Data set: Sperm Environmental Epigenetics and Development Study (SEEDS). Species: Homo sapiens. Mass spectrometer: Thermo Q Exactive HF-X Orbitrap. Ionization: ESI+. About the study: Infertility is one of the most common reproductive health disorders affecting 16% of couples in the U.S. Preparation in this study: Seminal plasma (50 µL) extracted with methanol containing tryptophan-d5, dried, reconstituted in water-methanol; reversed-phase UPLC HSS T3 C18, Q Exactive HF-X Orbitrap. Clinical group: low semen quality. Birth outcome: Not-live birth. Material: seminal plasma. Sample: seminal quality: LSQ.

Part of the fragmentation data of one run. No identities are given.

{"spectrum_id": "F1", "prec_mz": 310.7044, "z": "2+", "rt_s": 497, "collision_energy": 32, "peakList": [[70.065,0.09],[81.070,0.15],[84.081,0.29],[99.080,0.09],[110.071,0.32],[130.050,0.10],[136.076,0.33],[146.975,0.08],[147.077,0.20],[156.077,0.10],[208.883,0.08],[218.866,0.10],[284.172,0.12],[284.879,0.07],[292.695,0.26],[293.198,0.09],[296.918,0.22],[301.186,0.08],[301.700,0.47],[302.202,0.17],[308.958,0.07],[310.705,1.00]]}

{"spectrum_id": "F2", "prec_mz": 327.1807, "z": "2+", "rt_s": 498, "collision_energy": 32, "peakList": [[84.081,0.14],[98.984,0.29],[107.049,0.13],[110.072,0.29],[119.049,0.10],[123.044,0.23],[123.583,0.09],[147.043,0.13],[165.055,0.16],[174.990,0.09],[281.175,0.23],[281.673,0.09],[295.183,0.10],[304.179,0.73],[304.681,0.22],[306.202,0.11],[309.177,0.09],[313.205,0.10],[321.536,0.09],[327.182,1.00],[334.237,0.24],[600.596,0.09]]}

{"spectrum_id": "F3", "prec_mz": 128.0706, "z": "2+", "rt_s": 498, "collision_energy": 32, "peakList": [[51.940,0.03],[55.055,0.06],[57.045,0.10],[58.065,0.02],[70.065,0.04],[82.065,0.75],[83.069,0.03],[84.045,0.04],[86.060,0.07],[95.008,0.04],[96.938,0.07],[97.004,0.04],[100.076,0.24],[110.059,0.04],[112.113,0.02],[113.019,0.20],[114.948,0.04],[115.015,1.00],[128.070,0.75],[132.959,0.05],[133.025,0.10],[173.493,0.02]]}

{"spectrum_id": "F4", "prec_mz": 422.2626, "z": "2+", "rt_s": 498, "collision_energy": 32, "peakList": [[69.070,0.08],[70.065,0.22],[84.045,0.04],[84.081,0.14],[86.096,1.00],[102.055,0.06],[120.081,0.07],[129.102,0.60],[197.129,0.04],[215.139,0.41],[242.188,0.09],[243.134,0.32],[306.207,0.06],[317.206,0.04],[356.220,0.04],[375.224,0.09],[404.251,0.09],[413.277,0.05],[454.340,0.06],[488.311,0.08],[601.395,0.16],[730.436,0.04]]}

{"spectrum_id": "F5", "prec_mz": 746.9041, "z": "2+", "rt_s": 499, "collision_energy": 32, "peakList": [[110.072,0.35],[120.081,0.16],[129.102,0.34],[130.050,0.06],[136.076,0.06],[147.077,0.08],[185.167,0.05],[186.124,0.08],[201.125,0.07],[207.113,0.24],[214.156,0.03],[217.083,0.03],[234.111,0.07],[235.109,0.07],[240.137,0.06],[363.168,0.07],[419.228,0.06],[548.271,0.03],[737.909,0.05],[746.905,1.00],[760.409,0.04],[846.457,0.04]]}

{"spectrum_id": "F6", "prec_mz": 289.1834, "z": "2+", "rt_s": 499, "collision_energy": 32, "peakList": [[67.055,0.06],[84.081,0.71],[85.065,0.04],[85.084,0.03],[129.102,0.03],[200.153,0.03],[248.664,0.03],[266.182,0.03],[271.170,0.05],[271.664,0.05],[280.178,0.29],[280.678,0.11],[289.183,1.00],[316.227,0.09],[334.239,0.09],[368.222,0.03],[385.245,0.04],[386.239,0.03],[413.244,0.10],[430.268,0.07],[431.256,0.08],[449.266,0.13]]}

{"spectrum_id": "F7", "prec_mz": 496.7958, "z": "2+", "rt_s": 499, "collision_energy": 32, "peakList": [[81.070,0.13],[84.044,0.13],[84.081,0.53],[86.096,0.43],[88.039,0.15],[110.072,0.58],[129.102,0.19],[130.086,0.15],[156.076,0.17],[201.124,0.76],[444.283,0.16],[461.275,0.14],[464.267,0.18],[478.262,0.17],[478.789,0.18],[479.279,1.00],[487.788,0.55],[488.285,0.25],[496.793,0.46],[585.671,0.30],[586.003,0.28],[586.336,0.18]]}

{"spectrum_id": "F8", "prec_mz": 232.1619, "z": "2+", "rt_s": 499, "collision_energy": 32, "peakList": [[84.044,0.06],[84.081,0.08],[85.029,0.16],[120.081,0.09],[121.085,0.09],[143.070,0.18],[173.049,0.10],[174.129,0.09],[183.912,0.38],[186.123,0.10],[187.097,0.06],[199.944,0.09],[200.154,0.08],[201.044,0.14],[201.921,0.08],[213.959,0.07],[214.152,1.00],[214.652,0.22],[217.955,0.14],[219.028,0.11],[222.649,0.07],[223.155,0.12]]}

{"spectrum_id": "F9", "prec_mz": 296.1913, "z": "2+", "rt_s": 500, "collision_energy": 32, "peakList": [[84.044,0.61],[84.081,0.17],[102.055,0.17],[130.050,0.17],[200.152,0.21],[241.673,0.38],[255.670,0.48],[256.173,0.16],[264.675,0.62],[265.178,0.14],[273.680,0.59],[274.185,0.14],[278.674,0.28],[281.050,0.23],[283.033,0.17],[287.187,0.29],[287.683,0.28],[296.194,1.00],[299.061,0.87],[316.225,0.17],[427.295,0.27],[445.311,0.19]]}

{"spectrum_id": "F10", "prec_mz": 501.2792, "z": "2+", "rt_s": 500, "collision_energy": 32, "peakList": [[72.081,1.00],[84.044,0.11],[84.081,0.07],[86.096,0.46],[90.055,0.15],[101.071,0.11],[102.055,0.09],[110.071,0.12],[185.164,0.14],[189.123,0.16],[213.160,0.08],[231.098,0.10],[360.139,0.06],[457.271,0.21],[470.276,0.05],[479.285,0.12],[479.786,0.06],[483.230,0.06],[501.274,0.34],[700.356,0.14],[813.439,0.09],[814.432,0.05]]}

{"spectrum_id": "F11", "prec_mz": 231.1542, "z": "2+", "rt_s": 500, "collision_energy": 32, "peakList": [[81.070,0.03],[84.044,0.29],[84.081,0.06],[84.960,0.07],[86.097,0.04],[120.081,1.00],[131.085,0.05],[143.085,0.05],[144.109,0.06],[169.102,0.05],[170.916,0.05],[171.117,0.12],[183.912,0.04],[185.008,0.03],[185.132,0.04],[186.092,0.34],[199.022,0.10],[200.155,0.12],[203.017,0.07],[217.034,0.17],[222.148,0.11],[222.650,0.04]]}

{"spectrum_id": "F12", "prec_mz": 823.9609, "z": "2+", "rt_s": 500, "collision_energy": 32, "peakList": [[120.081,0.39],[129.102,0.38],[130.050,0.05],[136.076,0.09],[147.077,0.10],[165.103,0.16],[186.124,0.05],[201.123,0.06],[216.098,0.06],[240.135,0.09],[260.163,0.06],[276.135,0.23],[660.360,0.06],[742.402,0.06],[750.913,0.08],[751.420,0.06],[759.423,0.05],[796.910,0.05],[814.934,0.16],[815.436,0.07],[819.155,0.06],[823.949,1.00]]}

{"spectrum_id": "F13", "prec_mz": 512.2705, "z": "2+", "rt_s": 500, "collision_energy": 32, "peakList": [[72.081,0.58],[84.045,0.08],[84.081,0.06],[86.096,0.39],[90.055,0.07],[101.071,0.08],[110.071,0.17],[185.165,0.39],[189.123,0.06],[213.160,0.17],[398.198,0.09],[494.256,0.14],[512.267,1.00],[683.325,0.15],[694.341,0.08],[722.333,0.13],[793.361,0.06],[794.360,0.08],[811.386,0.28],[812.375,0.08],[835.421,0.16],[924.464,0.06]]}

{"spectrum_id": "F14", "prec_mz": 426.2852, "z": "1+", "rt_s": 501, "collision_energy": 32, "peakList": [[81.071,0.57],[84.045,0.64],[84.081,0.68],[100.940,0.31],[110.072,0.68],[130.993,0.27],[292.191,1.00],[408.277,0.43]]}

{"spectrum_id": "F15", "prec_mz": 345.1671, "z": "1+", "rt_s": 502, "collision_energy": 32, "peakList": [[84.045,0.01],[84.081,0.01],[110.072,0.01],[112.112,0.01],[123.043,0.01],[156.076,0.01],[296.953,0.01],[302.778,0.01],[333.900,0.01],[345.167,1.00]]}

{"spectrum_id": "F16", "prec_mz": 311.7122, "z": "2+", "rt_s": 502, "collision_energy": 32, "peakList": [[69.070,0.05],[70.065,0.07],[81.070,0.06],[86.097,0.10],[112.087,0.05],[228.151,0.03],[237.154,0.05],[246.157,0.06],[246.662,0.04],[267.164,0.04],[270.193,0.04],[270.697,0.06],[279.198,0.04],[279.704,0.35],[280.208,0.11],[293.197,0.54],[293.699,0.18],[294.202,0.04],[302.201,1.00],[302.706,0.86],[303.209,0.23],[311.710,0.07]]}

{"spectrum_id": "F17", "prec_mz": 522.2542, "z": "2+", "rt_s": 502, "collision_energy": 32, "peakList": [[84.081,0.15],[88.039,0.13],[110.072,0.28],[113.071,0.13],[157.061,0.15],[183.113,0.15],[201.124,0.34],[211.107,0.17],[212.140,0.37],[229.119,0.17],[239.104,0.22],[239.152,0.12],[240.135,0.28],[251.141,0.12],[256.129,0.55],[284.124,0.34],[433.206,0.13],[532.273,0.49],[661.316,0.78],[662.314,0.19],[760.384,1.00],[761.386,0.30]]}

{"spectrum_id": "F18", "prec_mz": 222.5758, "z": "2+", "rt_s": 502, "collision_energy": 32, "peakList": [[84.044,0.05],[172.028,0.01],[191.107,0.01],[207.032,0.07],[209.012,0.03],[215.569,0.02],[225.043,1.00],[227.022,0.10]]}

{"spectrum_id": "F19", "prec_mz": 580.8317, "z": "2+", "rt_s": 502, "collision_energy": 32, "peakList": [[84.044,0.32],[84.081,0.20],[86.097,0.53],[87.056,0.10],[88.039,0.17],[101.071,0.11],[110.071,0.88],[120.081,0.22],[129.103,0.21],[130.051,0.08],[141.103,0.11],[156.078,0.14],[183.114,0.08],[196.060,0.09],[201.124,0.77],[213.088,0.08],[229.118,0.11],[460.283,0.25],[558.818,0.17],[559.314,0.13],[580.829,1.00],[818.503,0.08]]}

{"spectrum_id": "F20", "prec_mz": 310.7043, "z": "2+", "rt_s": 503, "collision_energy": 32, "peakList": [[69.070,0.05],[70.065,0.04],[81.070,0.02],[86.096,0.06],[112.087,0.02],[136.076,0.02],[147.077,0.02],[157.105,0.02],[189.628,0.02],[236.651,0.05],[243.657,0.03],[245.655,0.06],[252.660,0.02],[266.660,0.03],[269.691,0.03],[278.695,0.04],[288.199,0.02],[292.693,0.56],[293.196,0.17],[301.699,1.00],[302.201,0.28],[310.701,0.08]]}

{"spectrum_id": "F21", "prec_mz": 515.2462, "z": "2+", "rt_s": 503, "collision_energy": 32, "peakList": [[72.081,1.00],[87.055,0.10],[152.070,0.11],[157.062,0.12],[187.108,0.15],[212.140,0.24],[239.102,0.18],[239.151,0.12],[240.135,0.15],[256.128,0.43],[284.124,0.23],[398.195,0.12],[399.201,0.11],[416.175,0.10],[433.204,0.10],[463.215,0.10],[532.273,0.68],[533.277,0.12],[647.300,0.54],[648.304,0.11],[746.367,0.56],[747.368,0.15]]}

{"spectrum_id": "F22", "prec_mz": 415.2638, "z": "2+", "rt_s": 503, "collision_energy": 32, "peakList": [[69.070,0.27],[79.055,0.15],[81.070,0.48],[84.045,0.23],[84.081,1.00],[86.097,0.18],[99.080,0.35],[110.072,0.26],[226.310,0.18],[328.208,0.17],[347.236,0.24],[347.736,0.20],[356.240,0.43],[356.746,0.19],[370.233,0.41],[370.745,0.24],[379.246,0.96],[379.747,0.26],[388.249,0.67],[388.753,0.23],[397.251,0.43],[513.444,0.17]]}

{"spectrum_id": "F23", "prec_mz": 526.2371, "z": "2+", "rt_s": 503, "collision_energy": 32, "peakList": [[84.045,0.03],[84.081,0.04],[86.097,0.04],[110.071,0.09],[113.071,0.02],[129.102,0.03],[201.123,0.02],[212.139,0.06],[239.150,0.03],[240.136,0.04],[375.197,0.04],[403.226,0.02],[404.229,0.03],[439.720,0.10],[440.219,0.04],[476.206,0.05],[482.719,0.04],[504.242,1.00],[504.743,0.41],[526.234,0.43],[532.272,0.07],[985.474,0.03]]}

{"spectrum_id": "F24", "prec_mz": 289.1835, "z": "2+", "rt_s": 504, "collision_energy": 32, "peakList": [[81.070,0.08],[93.069,0.07],[95.085,0.08],[117.070,0.09],[129.070,0.07],[131.086,0.17],[143.085,0.07],[145.101,0.13],[169.102,0.13],[171.117,0.15],[183.116,0.06],[185.132,0.09],[191.107,0.07],[211.147,0.06],[213.127,0.11],[225.165,0.13],[229.158,0.08],[231.138,0.24],[243.177,0.13],[253.159,0.13],[271.169,0.68],[289.180,1.00]]}

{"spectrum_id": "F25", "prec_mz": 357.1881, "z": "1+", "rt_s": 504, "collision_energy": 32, "peakList": [[70.065,0.01],[72.081,0.01],[84.044,0.01],[84.080,0.02],[147.115,0.01],[165.055,0.01],[199.058,0.01],[205.176,0.01],[315.680,0.01],[324.687,0.02],[339.175,0.01],[357.189,1.00]]}

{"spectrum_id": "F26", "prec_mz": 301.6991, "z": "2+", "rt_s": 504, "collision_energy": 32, "peakList": [[51.360,0.06],[58.091,0.06],[83.980,0.06],[84.081,0.13],[104.107,0.11],[110.071,0.23],[139.111,0.11],[254.659,0.07],[260.539,0.08],[292.187,0.08],[292.688,0.28],[293.194,0.10],[301.700,1.00],[465.332,0.12]]}

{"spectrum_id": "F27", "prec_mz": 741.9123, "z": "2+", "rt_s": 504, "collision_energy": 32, "peakList": [[129.066,0.02],[129.102,0.40],[130.050,0.06],[147.077,0.10],[186.124,0.05],[195.113,0.02],[197.129,0.05],[216.098,0.05],[240.134,0.10],[260.161,0.05],[514.293,0.02],[577.333,0.05],[595.345,0.09],[643.340,0.02],[660.368,0.05],[668.876,0.02],[694.417,0.05],[733.404,0.02],[741.915,1.00],[789.409,0.05],[823.449,0.03],[888.479,0.04]]}

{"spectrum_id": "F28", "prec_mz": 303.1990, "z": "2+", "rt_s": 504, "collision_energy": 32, "peakList": [[69.070,0.12],[110.071,0.12],[222.159,0.04],[223.163,0.03],[239.180,0.04],[248.188,0.07],[248.687,0.03],[257.194,0.73],[257.695,0.22],[258.202,0.03],[261.670,0.05],[270.678,0.03],[271.185,0.03],[280.196,1.00],[280.697,0.33],[281.207,0.03],[293.683,0.03],[294.183,0.03],[303.200,0.84],[336.254,0.11],[404.318,0.04],[445.320,0.04]]}

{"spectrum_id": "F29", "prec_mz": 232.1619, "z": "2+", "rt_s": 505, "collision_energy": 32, "peakList": [[72.081,0.67],[84.081,0.38],[85.028,0.35],[100.112,0.20],[120.080,0.21],[121.084,0.27],[133.061,0.51],[143.069,0.67],[173.049,0.32],[174.126,0.25],[183.912,1.00],[186.092,0.49],[193.128,0.18],[199.944,0.50],[200.154,0.21],[201.044,0.55],[201.922,0.26],[214.152,0.97],[217.953,0.50],[219.027,0.29],[223.156,0.45],[232.160,0.78]]}

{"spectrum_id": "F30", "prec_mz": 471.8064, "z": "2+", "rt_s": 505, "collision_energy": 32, "peakList": [[81.070,0.16],[84.081,0.67],[86.096,0.13],[110.071,0.22],[130.050,0.13],[130.086,0.19],[427.279,0.12],[428.287,0.15],[431.284,0.13],[444.791,0.26],[445.289,0.14],[449.304,0.10],[453.274,0.14],[453.795,0.52],[454.297,0.21],[461.305,0.11],[462.301,0.17],[462.802,1.00],[463.302,0.68],[464.304,0.16],[471.805,0.92],[479.311,0.14]]}
